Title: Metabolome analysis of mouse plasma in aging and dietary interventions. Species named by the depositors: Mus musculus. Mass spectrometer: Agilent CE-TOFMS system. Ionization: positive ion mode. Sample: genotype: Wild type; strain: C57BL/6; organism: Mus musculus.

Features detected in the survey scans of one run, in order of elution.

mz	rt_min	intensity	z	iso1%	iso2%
179.028	4.22	2.8e3	-	-	-
66.427	4.23	5.7e3	-	-	-
137.032	4.23	2.4e3	-	-	-
297.238	4.25	3.0e3	-	-	-
158.089	4.27	3.5e3	-	-	-
64.019	4.27	2.9e3	-	-	-
66.277	4.28	7.3e3	-	-	-
107.072	4.29	3.8e3	-	-	-
93.050	4.30	4.7e3	-	-	-
68.071	4.30	2.8e3	-	-	-
413.323	4.32	3.6e3	-	-	-
93.054	4.33	5.7e3	-	-	-
101.012	4.34	2.3e3	-	-	-
355.287	4.36	5.2e3	-	-	-
165.021	4.36	2.5e3	-	-	-
66.907	4.37	3.4e3	-	-	-
297.245	4.38	2.8e3	-	-	-
68.019	4.40	4.5e3	-	-	-
67.403	4.40	2.4e3	-	-	-
101.009	4.42	2.6e3	-	-	-
311.254	4.43	5.1e3	-	-	-
116.996	4.43	4.7e3	-	-	-
385.290	4.43	2.7e3	-	-	-
355.280	4.44	5.7e3	-	-	-
66.634	4.44	4.4e3	-	-	-
66.935	4.44	3.4e3	-	-	-
164.992	4.44	2.4e3	-	-	-
182.032	4.45	3.4e3	-	-	-
66.160	4.47	1.3e4	-	-	-
66.314	4.47	6.9e3	-	-	-
66.206	4.48	9.6e3	-	-	-
66.418	4.49	5.6e3	-	-	-
183.215	4.49	2.4e3	-	-	-
203.084	4.50	2.3e3	-	-	-
67.427	4.52	2.4e3	-	-	-
251.073	4.59	2.9e3	-	-	-
93.092	4.60	4.8e3	-	-	-
487.365	4.60	3.0e3	-	-	-
164.992	4.62	2.3e3	-	-	-
65.799	4.65	1.2e4	-	-	-
311.260	4.65	4.1e3	-	-	-
66.766	4.65	3.7e3	-	-	-
101.012	4.65	2.6e3	-	-	-
59.050	4.66	2.9e3	-	-	-
203.083	4.66	2.6e3	-	-	-
66.427	4.67	5.5e3	-	-	-
87.081	4.67	2.4e3	-	-	-
51.106	4.67	2.3e3	-	-	-
64.979	4.68	2.5e3	-	-	-
97.211	4.68	2.3e3	-	-	-
135.028	4.69	3.4e3	-	-	-
165.013	4.69	2.6e3	-	-	-
164.984	4.69	2.4e3	-	-	-
93.050	4.72	5.0e3	-	-	-
385.289	4.72	2.4e3	-	-	-
68.023	4.73	4.0e3	-	-	-
182.032	4.73	3.3e3	-	-	-
117.009	4.73	2.6e3	-	-	-
55.037	4.77	1.0e4	-	-	-
125.039	4.77	3.0e3	-	-	-
66.860	4.78	3.6e3	-	-	-
385.297	4.78	2.4e3	-	-	-
66.756	4.79	3.8e3	-	-	-
67.030	4.79	3.1e3	-	-	-
65.845	4.80	1.2e4	-	-	-
67.162	4.82	3.3e3	-	-	-
97.172	4.83	3.6e3	-	-	-
135.024	4.83	3.1e3	-	-	-
487.357	4.84	2.7e3	-	-	-
64.979	4.84	2.7e3	-	-	-
66.244	4.85	7.9e3	-	-	-
66.615	4.85	4.5e3	-	-	-
93.088	4.85	4.4e3	-	-	-
93.092	4.86	5.2e3	-	-	-
68.019	4.86	3.7e3	-	-	-
67.370	4.86	2.4e3	-	-	-
267.228	4.86	2.3e3	-	-	-
201.111	4.88	2.3e3	-	-	-
93.050	4.92	5.1e3	-	-	-
107.072	4.92	3.6e3	-	-	-
487.365	4.92	3.0e3	-	-	-
67.313	4.92	2.6e3	-	-	-
355.280	4.93	5.8e3	-	-	-
67.209	4.94	2.9e3	-	-	-
297.238	4.94	2.6e3	-	-	-
162.995	4.95	3.2e3	-	-	-
64.980	4.95	2.6e3	-	-	-
97.172	4.96	5.0e3	-	-	-
97.202	4.96	3.3e3	-	-	-
67.484	4.96	2.3e3	-	-	-
55.037	4.97	1.0e4	-	-	-
66.898	4.98	3.6e3	-	-	-
116.986	4.99	4.0e3	-	-	-
67.171	4.99	3.3e3	-	-	-
117.010	4.99	2.8e3	-	-	-
67.408	5.00	2.3e3	-	-	-
267.234	5.00	2.3e3	-	-	-
66.554	5.02	5.1e3	-	-	-
487.358	5.02	2.6e3	-	-	-
64.020	5.03	2.7e3	-	-	-
165.014	5.04	2.7e3	-	-	-
164.984	5.04	2.5e3	-	-	-
66.024	5.05	8.7e3	-	-	-
297.245	5.05	2.6e3	-	-	-
179.029	5.07	3.4e3	-	-	-
67.432	5.07	2.3e3	-	-	-
68.020	5.08	4.0e3	-	-	-
87.079	5.08	2.5e3	-	-	-
116.996	5.09	4.5e3	-	-	-
101.013	5.09	2.7e3	-	-	-
83.149	5.09	2.6e3	-	-	-
65.794	5.10	1.3e4	-	-	-
67.238	5.10	2.7e3	-	-	-
251.073	5.12	3.0e3	-	-	-
385.290	5.13	2.6e3	-	-	-
68.076	5.13	2.6e3	-	-	-
182.032	5.14	3.1e3	-	-	-
165.063	5.15	7.3e3	-	-	-
66.606	5.15	4.6e3	-	-	-
487.366	5.16	2.7e3	-	-	-
64.980	5.16	2.7e3	-	-	-
66.160	5.17	1.3e4	-	-	-
93.054	5.17	4.9e3	-	-	-
311.254	5.17	4.3e3	-	-	-
66.738	5.18	3.9e3	-	-	-
487.358	5.19	2.5e3	-	-	-
182.037	5.22	2.6e3	-	-	-
97.202	5.22	2.4e3	-	-	-
385.297	5.22	2.3e3	-	-	-
64.960	5.23	2.3e3	-	-	-
66.446	5.24	5.5e3	-	-	-
107.069	5.24	3.5e3	-	-	-
66.860	5.24	3.4e3	-	-	-
93.050	5.25	4.8e3	-	-	-
65.883	5.27	1.1e4	-	-	-
162.990	5.27	3.6e3	-	-	-
101.012	5.28	2.8e3	-	-	-
84.962	5.28	2.6e3	-	-	-
116.996	5.29	4.7e3	-	-	-
67.351	5.29	2.6e3	-	-	-
165.013	5.30	2.5e3	-	-	-
55.037	5.34	9.9e3	-	-	-
67.200	5.34	2.9e3	-	-	-
487.365	5.34	2.9e3	-	-	-
297.238	5.36	2.6e3	-	-	-
355.287	5.37	5.3e3	-	-	-
164.984	5.37	2.7e3	-	-	-
67.328	5.37	2.6e3	-	-	-
267.234	5.37	2.3e3	-	-	-
385.290	5.38	2.4e3	-	-	-
93.054	5.39	4.9e3	-	-	-
107.072	5.39	4.0e3	-	-	-
66.160	5.40	1.3e4	-	-	-
116.986	5.44	4.2e3	-	-	-
487.358	5.44	2.9e3	-	-	-
65.968	5.45	9.4e3	-	-	-
83.149	5.45	2.5e3	-	-	-
66.418	5.47	5.9e3	-	-	-
67.507	5.47	2.3e3	-	-	-
66.181	5.48	1.3e4	-	-	-
66.983	5.48	3.2e3	-	-	-
66.028	5.49	8.6e3	-	-	-
68.998	5.49	5.4e3	-	-	-
66.624	5.49	4.4e3	-	-	-
164.992	5.49	2.5e3	-	-	-
65.991	5.50	9.0e3	-	-	-
66.502	5.50	5.1e3	-	-	-
162.995	5.50	4.0e3	-	-	-
135.028	5.50	3.9e3	-	-	-
203.078	5.50	3.1e3	-	-	-
311.254	5.52	4.7e3	-	-	-
66.959	5.52	3.4e3	-	-	-
66.926	5.52	3.1e3	-	-	-
67.030	5.53	3.2e3	-	-	-
251.073	5.53	2.9e3	-	-	-
297.245	5.53	2.5e3	-	-	-
101.009	5.54	2.6e3	-	-	-
65.939	5.56	9.8e3	-	-	-
93.091	5.56	5.1e3	-	-	-
93.054	5.59	5.3e3	-	-	-
66.804	5.59	3.6e3	-	-	-
66.940	5.62	3.3e3	-	-	-
67.285	5.62	2.7e3	-	-	-
66.196	5.66	1.0e4	-	-	-
66.160	5.67	1.3e4	-	-	-
129.033	5.67	1.0e4	-	-	-
67.238	5.68	2.9e3	-	-	-
67.455	5.69	2.4e3	-	-	-
68.996	5.72	5.1e3	-	-	-
413.323	5.73	3.6e3	-	-	-
67.002	5.73	3.1e3	-	-	-
182.033	5.76	3.0e3	-	-	-
66.856	5.77	3.5e3	-	-	-
165.014	5.78	2.5e3	-	-	-
443.334	5.79	4.4e3	-	-	-
67.162	5.79	3.4e3	-	-	-
64.018	5.79	2.5e3	-	-	-
311.254	5.80	4.8e3	-	-	-
66.324	5.82	6.8e3	-	-	-
66.681	5.82	4.2e3	-	-	-
66.756	5.82	3.9e3	-	-	-
68.075	5.82	2.6e3	-	-	-
487.366	5.82	2.5e3	-	-	-
67.432	5.82	2.4e3	-	-	-
55.037	5.83	1.0e4	-	-	-
93.050	5.83	4.6e3	-	-	-
97.216	5.83	2.4e3	-	-	-
107.072	5.84	3.7e3	-	-	-
66.526	5.85	5.1e3	-	-	-
66.653	5.85	4.4e3	-	-	-
93.088	5.85	4.4e3	-	-	-
66.559	5.86	4.8e3	-	-	-
223.102	5.87	2.2e3	-	-	-
66.936	5.88	3.3e3	-	-	-
83.149	5.88	2.6e3	-	-	-
182.038	5.89	2.5e3	-	-	-
152.047	5.90	3.4e3	-	-	-
67.276	5.90	2.7e3	-	-	-
201.117	5.92	2.6e3	-	-	-
107.069	5.95	3.4e3	-	-	-
87.080	5.95	2.5e3	-	-	-
66.568	5.96	4.7e3	-	-	-
267.234	5.96	2.3e3	-	-	-
165.014	5.98	2.8e3	-	-	-
66.907	5.99	3.3e3	-	-	-
164.984	5.99	2.5e3	-	-	-
251.073	6.00	2.7e3	-	-	-
297.238	6.00	2.5e3	-	-	-
67.417	6.00	2.4e3	-	-	-
487.358	6.03	2.9e3	-	-	-
66.530	6.05	5.0e3	-	-	-
162.990	6.05	3.5e3	-	-	-
68.997	6.06	5.1e3	-	-	-
162.995	6.06	3.4e3	-	-	-
164.992	6.06	2.5e3	-	-	-
201.112	6.06	2.4e3	-	-	-
93.054	6.08	4.8e3	-	-	-
68.018	6.08	4.0e3	-	-	-
182.033	6.08	3.1e3	-	-	-
66.024	6.09	8.6e3	-	-	-
66.587	6.10	4.9e3	-	-	-
87.081	6.10	2.6e3	-	-	-
64.018	6.10	2.6e3	-	-	-
66.870	6.12	3.6e3	-	-	-
165.021	6.12	2.5e3	-	-	-
355.287	6.13	5.7e3	1	27	-
93.091	6.13	5.2e3	-	-	-
183.211	6.13	2.6e3	-	-	-
297.245	6.13	2.6e3	-	-	-
69.000	6.15	5.1e3	-	-	-
66.160	6.16	1.3e4	-	-	-
129.033	6.16	1.0e4	-	-	-
68.021	6.16	3.7e3	-	-	-
51.106	6.16	2.4e3	-	-	-
66.945	6.17	3.1e3	-	-	-
66.804	6.18	3.8e3	-	-	-
56.974	6.22	1.3e4	-	-	-
290.851	6.22	1.2e4	-	-	-
106.949	6.22	1.0e4	-	-	-
441.189	6.22	9.7e3	1	27	-
327.229	6.22	8.4e3	-	-	-
371.254	6.22	7.3e3	-	-	-
415.282	6.22	7.2e3	1	22	-
341.246	6.22	5.6e3	-	-	-
190.911	6.22	4.9e3	-	-	-
326.208	6.22	4.4e3	-	-	-
283.205	6.22	4.3e3	-	-	-
429.304	6.22	4.2e3	-	-	-
274.876	6.22	3.5e3	-	-	-
473.329	6.22	2.7e3	-	-	-
239.071	6.22	2.7e3	-	-	-
138.032	6.22	2.4e3	-	-	-
659.991	6.23	1.2e4	1	17	11
70.989	6.23	8.0e3	-	-	-
385.277	6.23	4.9e3	-	-	-
459.312	6.23	4.2e3	-	-	-
269.190	6.23	3.8e3	-	-	-
132.992	6.23	3.6e3	-	-	-
208.885	6.23	2.4e3	-	-	-
124.923	6.24	7.2e3	-	-	-
101.001	6.24	6.2e3	-	-	-
313.217	6.24	3.8e3	1	21	-
503.337	6.24	3.4e3	1	30	-
401.270	6.24	2.8e3	-	-	-
297.226	6.25	3.4e3	-	-	-
97.172	6.27	4.9e3	-	-	-
156.044	6.27	2.3e3	-	-	-
182.038	6.30	2.4e3	-	-	-
117.010	6.33	2.4e3	-	-	-
125.039	6.34	2.8e3	-	-	-
413.323	6.35	2.8e3	-	-	-
55.037	6.38	1.0e4	-	-	-
67.309	6.38	2.7e3	-	-	-
66.253	6.39	7.7e3	-	-	-
66.437	6.39	5.7e3	-	-	-
93.054	6.40	5.7e3	-	-	-
385.291	6.40	2.7e3	-	-	-
116.996	6.42	4.5e3	-	-	-
67.540	6.42	2.3e3	-	-	-
135.028	6.43	3.3e3	-	-	-
182.033	6.44	2.9e3	-	-	-
101.009	6.44	2.7e3	-	-	-
297.245	6.44	2.5e3	-	-	-
68.023	6.45	4.0e3	-	-	-
487.359	6.45	2.6e3	-	-	-
87.082	6.45	2.5e3	-	-	-
66.775	6.47	3.8e3	-	-	-
83.149	6.48	2.7e3	-	-	-
67.380	6.48	2.4e3	-	-	-
385.297	6.50	2.4e3	-	-	-
67.190	6.52	3.7e3	-	-	-
223.108	6.53	2.4e3	-	-	-
66.756	6.56	3.7e3	-	-	-
487.365	6.56	2.6e3	-	-	-
355.287	6.57	5.2e3	-	-	-
385.289	6.57	2.5e3	-	-	-
55.037	6.58	9.8e3	-	-	-
425.219	6.58	5.9e3	-	-	-
66.160	6.59	1.3e4	-	-	-
67.167	6.59	3.4e3	-	-	-
97.202	6.59	2.4e3	-	-	-
622.028	6.60	1.2e4	-	-	-
66.281	6.60	7.3e3	-	-	-
67.299	6.62	2.6e3	-	-	-
421.353	6.62	2.3e3	-	-	-
183.211	6.62	2.3e3	-	-	-
443.334	6.63	4.2e3	-	-	-
203.078	6.63	2.5e3	-	-	-
419.383	6.67	2.9e3	-	-	-
375.361	6.67	2.6e3	1	31	-
70.066	6.68	9.9e3	-	-	-
489.317	6.68	4.5e3	-	-	-
66.813	6.69	3.6e3	-	-	-
66.024	6.70	8.9e3	-	-	-
66.418	6.74	5.6e3	-	-	-
66.691	6.74	4.2e3	-	-	-
66.785	6.74	3.9e3	-	-	-
67.437	6.74	2.3e3	-	-	-
165.014	6.75	2.9e3	-	-	-
164.984	6.75	2.6e3	-	-	-
101.013	6.75	2.5e3	-	-	-
97.211	6.75	2.4e3	-	-	-
65.996	6.76	8.7e3	-	-	-
101.009	6.76	2.5e3	-	-	-
84.962	6.77	2.9e3	-	-	-
66.168	6.78	1.2e4	-	-	-
116.996	6.80	5.2e3	-	-	-
164.991	6.80	2.5e3	-	-	-
66.230	6.83	8.1e3	-	-	-
116.986	6.84	4.1e3	-	-	-
67.261	6.84	2.8e3	-	-	-
55.037	6.86	1.0e4	-	-	-
182.032	6.86	2.9e3	-	-	-
487.357	6.86	2.7e3	-	-	-
413.323	6.87	3.7e3	-	-	-
67.503	6.87	2.3e3	-	-	-
162.990	6.88	3.7e3	-	-	-
385.290	6.88	2.5e3	-	-	-
443.334	6.90	4.4e3	-	-	-
162.995	6.92	3.8e3	-	-	-
135.028	6.92	3.5e3	-	-	-
165.006	6.92	2.7e3	-	-	-
182.037	6.92	2.6e3	-	-	-
97.202	6.92	2.3e3	-	-	-
93.053	6.93	4.9e3	-	-	-
311.254	6.94	4.3e3	-	-	-
64.867	6.95	2.3e3	-	-	-
117.092	6.96	9.8e3	-	-	-
67.171	6.96	3.5e3	-	-	-
68.071	6.96	2.6e3	-	-	-
129.033	6.97	9.3e3	-	-	-
107.072	6.98	3.6e3	-	-	-
116.996	7.02	4.3e3	-	-	-
101.012	7.02	2.8e3	-	-	-
66.921	7.03	3.5e3	-	-	-
101.011	7.04	2.7e3	-	-	-
68.019	7.05	4.2e3	-	-	-
201.111	7.05	2.3e3	-	-	-
66.160	7.06	1.3e4	-	-	-
165.013	7.06	2.7e3	-	-	-
164.984	7.06	2.6e3	-	-	-
66.385	7.07	6.1e3	-	-	-
66.526	7.08	5.0e3	-	-	-
93.054	7.08	4.3e3	-	-	-
51.105	7.09	2.3e3	-	-	-
129.033	7.10	9.4e3	-	-	-
83.149	7.10	2.5e3	-	-	-
65.850	7.12	1.1e4	-	-	-
93.050	7.12	4.8e3	-	-	-
152.130	7.13	3.2e3	-	-	-
182.038	7.13	2.6e3	-	-	-
66.747	7.16	3.8e3	-	-	-
67.025	7.16	3.3e3	-	-	-
399.309	7.17	5.2e3	-	-	-
165.021	7.19	2.7e3	-	-	-
97.202	7.19	2.4e3	-	-	-
164.992	7.19	2.4e3	-	-	-
311.260	7.20	4.3e3	-	-	-
67.474	7.22	2.3e3	-	-	-
65.883	7.23	1.1e4	-	-	-
